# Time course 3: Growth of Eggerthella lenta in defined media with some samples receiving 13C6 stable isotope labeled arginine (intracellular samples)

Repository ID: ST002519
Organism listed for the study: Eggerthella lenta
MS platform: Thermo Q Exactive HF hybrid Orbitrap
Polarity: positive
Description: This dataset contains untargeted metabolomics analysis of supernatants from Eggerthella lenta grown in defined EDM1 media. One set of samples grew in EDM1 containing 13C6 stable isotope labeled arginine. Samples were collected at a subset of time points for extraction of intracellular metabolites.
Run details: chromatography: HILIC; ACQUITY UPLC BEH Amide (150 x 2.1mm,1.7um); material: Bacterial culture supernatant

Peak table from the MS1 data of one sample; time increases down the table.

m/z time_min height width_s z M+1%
128.0819 8.85 1.0e5 8 - -
579.2067 8.85 7.9e4 6 - -
214.0311 8.86 3.6e5 4 - -
580.2134 8.86 1.4e5 5 1 35
152.0707 8.86 9.9e4 14 - -
362.1494 8.86 8.9e4 3 - -
217.0979 8.86 8.5e4 10 - -
220.1703 8.86 6.0e4 9 - -
196.1202 8.86 5.5e4 6 - -
166.0974 8.86 5.4e4 9 - -
180.1597 8.87 1.0e5 30 - -
278.0807 8.87 7.3e4 6 - -
195.1229 8.87 5.8e4 4 - -
405.1183 8.87 2.4e5 7 - -
61.0398 8.87 1.1e5 6 - -
106.0863 8.87 1.0e5 25 - -
404.1101 8.87 9.7e4 12 - -
602.1954 8.87 9.6e4 4 - -
196.2197 8.87 7.3e4 20 - -
601.1889 8.87 5.0e4 7 - -
157.0974 8.87 4.2e4 18 - -
176.0613 8.88 1.6e5 4 - -
199.0822 8.88 1.1e5 12 - -
159.0411 8.88 5.8e4 3 - -
128.1183 8.88 4.7e4 22 - -
228.2321 8.88 4.3e4 26 - -
218.1252 8.89 7.2e4 9 - -
105.0448 8.90 1.8e5 54 - -
75.0999 8.90 1.8e5 31 - -
214.9770 8.90 9.1e4 13 - -
196.1560 8.90 9.1e4 10 - -
119.0856 8.90 6.0e4 11 - -
128.1071 8.90 4.8e4 12 - -
214.0342 8.91 2.7e5 3 - -
213.2082 8.91 1.1e5 5 - -
259.1481 8.92 1.6e5 25 - -
215.1088 8.92 5.0e4 7 - -
224.0594 8.93 7.2e4 15 - -
147.0765 8.93 4.9e4 13 - -
158.0183 8.93 4.8e4 5 - -
407.1186 8.95 6.8e4 10 - -
196.1528 8.95 5.0e4 8 - -
172.0717 8.95 4.7e4 3 - -
395.1629 8.96 8.2e4 7 - -
427.1004 8.96 7.4e4 9 - -
198.0959 8.96 6.2e4 5 - -
223.0544 8.96 4.5e4 26 - -
214.1411 8.97 9.8e4 5 - -
73.0761 8.97 6.6e4 9 - -
95.0492 8.98 3.1e5 17 - -
299.0191 8.98 2.1e5 8 - -
198.1768 8.98 2.0e5 5 - -
103.1230 8.98 1.7e5 4 - -
198.1962 8.98 7.6e4 9 - -
158.0348 8.98 5.8e4 21 - -
148.1121 8.98 4.4e4 14 - -
217.0824 8.98 4.1e4 23 - -
214.1156 8.99 2.0e5 5 - -
196.1802 8.99 1.9e5 7 - -
215.1053 8.99 1.2e5 7 - -
231.1302 8.99 6.3e4 5 - -
103.9556 8.99 4.2e4 14 - -
106.0500 9.00 2.3e5 12 - -
197.1677 9.00 1.1e5 10 - -
287.1825 9.00 4.6e4 5 - -
197.1033 9.01 3.2e5 4 - -
192.1022 9.01 5.9e4 7 - -
172.1335 9.01 4.2e4 33 - -
122.0812 9.02 1.1e5 17 - -
168.0768 9.02 9.7e4 11 - -
127.0866 9.02 5.4e4 6 - -
138.0915 9.03 1.3e5 34 - -
283.0418 9.04 1.5e5 4 - -
100.1121 9.05 1.6e5 29 - -
269.1719 9.05 1.3e5 4 - -
78.0422 9.05 5.4e4 14 - -
216.1457 9.06 2.2e5 4 - -
174.1279 9.06 6.7e4 34 - -
218.1534 9.06 6.1e4 20 - -
298.0099 9.07 6.6e4 19 - -
120.1035 9.08 2.8e5 4 - -
214.0293 9.08 2.7e5 5 - -
196.1517 9.08 6.4e4 12 - -
74.0991 9.08 5.3e4 7 - -
195.1231 9.08 5.1e4 8 - -
157.0837 9.08 4.7e4 10 - -
214.0332 9.09 3.1e5 9 - -
223.1662 9.09 2.1e5 4 - -
220.0665 9.09 2.0e5 16 - -
86.0601 9.09 1.4e5 6 - -
228.1966 9.09 1.4e5 34 - -
197.1680 9.09 9.7e4 17 - -
274.1872 9.09 5.6e4 3 - -
158.0192 9.09 5.2e4 7 - -
90.0550 9.10 4.2e5 4 - -
114.0914 9.10 3.2e5 3 - -
87.0917 9.10 2.6e5 14 - -
158.0207 9.10 6.1e4 3 - -
121.0648 9.10 6.1e4 35 - -
76.0393 9.11 5.2e4 21 - -
140.9972 9.11 4.2e4 8 - -
214.1307 9.12 6.8e4 9 - -
374.0453 9.13 1.1e5 3 - -
140.9617 9.13 4.5e4 19 - -
188.1396 9.14 3.4e5 4 - -
470.8126 9.14 7.2e4 9 - -
492.8169 9.14 6.7e4 13 - -
216.0741 9.15 5.3e4 13 - -
64.0159 9.15 5.1e4 12 - -
158.0359 9.15 4.5e4 8 - -
214.0536 9.16 6.7e4 5 - -
198.1949 9.16 6.0e4 15 - -
215.0770 9.16 4.2e4 7 - -
196.1615 9.17 2.2e5 29 - -
119.0855 9.17 5.9e4 6 - -
219.0481 9.17 5.8e4 28 - -
303.8841 9.17 5.5e4 7 - -
195.1235 9.17 4.5e4 15 - -
494.8121 9.18 3.1e5 19 1 21
198.1769 9.18 2.5e5 11 - -
231.1109 9.18 1.3e5 9 - -
453.7854 9.18 1.0e5 6 - -
113.9637 9.18 8.0e4 20 - -
127.0979 9.18 7.1e4 3 - -
471.7967 9.18 6.2e4 2 - -
145.9546 9.18 4.9e4 10 - -
512.8229 9.18 4.8e4 16 - -
139.9633 9.18 4.1e4 17 - -
89.1073 9.18 4.1e4 2 - -
142.9482 9.19 9.6e4 10 - -
313.1435 9.19 7.5e4 15 - -
223.9882 9.19 6.5e4 34 - -
291.9069 9.20 1.1e5 11 - -
606.3704 9.20 5.1e4 23 - -
95.0492 9.21 3.2e5 13 - -
106.0500 9.21 1.9e5 15 - -
74.0601 9.21 1.6e5 4 - -
214.9767 9.21 1.0e5 11 - -
215.1043 9.21 9.4e4 10 - -
177.0870 9.21 8.9e4 13 - -
196.2215 9.21 6.6e4 20 - -
159.0266 9.21 5.6e4 15 - -
90.0550 9.22 4.2e5 11 - -
196.1782 9.22 1.6e5 10 - -
233.1220 9.22 5.9e4 31 - -
468.8171 9.22 4.2e4 8 - -
174.1239 9.23 5.8e5 4 1 8
215.1053 9.23 1.3e5 6 - -
98.0713 9.23 8.4e4 36 - -
193.9298 9.23 8.1e4 13 - -
214.0464 9.23 7.1e4 8 - -
170.0273 9.23 7.0e4 35 - -
172.1527 9.23 6.3e4 35 - -
312.0321 9.23 6.1e4 4 - -
196.1868 9.23 5.9e4 6 - -
278.8763 9.23 5.6e4 6 - -
214.2072 9.23 5.5e4 4 - -
213.9756 9.23 5.3e4 13 - -
132.1074 9.23 4.7e4 9 - -
120.1035 9.24 2.8e5 11 - -
196.9609 9.24 1.8e5 5 - -
217.0980 9.24 7.5e4 24 - -
121.9662 9.24 7.4e4 13 - -
214.0410 9.24 5.9e4 12 - -
218.9435 9.24 4.6e4 3 - -
145.9856 9.24 4.5e4 13 - -
269.0264 9.25 1.8e5 5 - -
216.0742 9.25 6.1e4 3 - -
151.6005 9.27 1.0e5 3 - -
416.8610 9.27 5.6e4 6 - -
438.8433 9.27 4.2e4 5 - -
214.1124 9.28 1.8e5 5 - -
120.9662 9.28 8.9e4 6 - -
196.1835 9.28 8.2e4 8 - -
236.9568 9.28 5.2e4 4 - -
348.8577 9.29 1.9e5 8 - -
103.9556 9.29 1.1e5 13 - -
272.1724 9.29 6.4e4 3 - -
105.9539 9.29 6.0e4 11 - -
370.8398 9.29 4.1e4 5 - -
146.9805 9.30 4.6e5 10 - -
142.0039 9.30 2.3e5 42 - -
214.1190 9.30 1.3e5 8 - -
446.8348 9.30 1.2e5 8 - -
132.1044 9.30 9.9e4 3 - -
299.0367 9.30 8.8e4 3 - -
448.8354 9.30 7.1e4 8 - -
196.1522 9.30 5.9e4 13 - -
214.2040 9.30 5.5e4 20 - -
343.2122 9.30 5.0e4 17 - -
196.1803 9.31 2.0e5 16 - -
229.6742 9.31 1.9e5 5 2 29
88.0757 9.31 1.9e5 5 - -
197.1678 9.31 1.1e5 9 - -
125.1074 9.31 9.8e4 37 - -
224.0595 9.31 9.7e4 13 - -
198.1961 9.31 6.6e4 8 - -
130.1591 9.31 6.5e4 50 - -
158.0347 9.31 6.3e4 5 - -
234.9564 9.31 6.1e4 10 - -
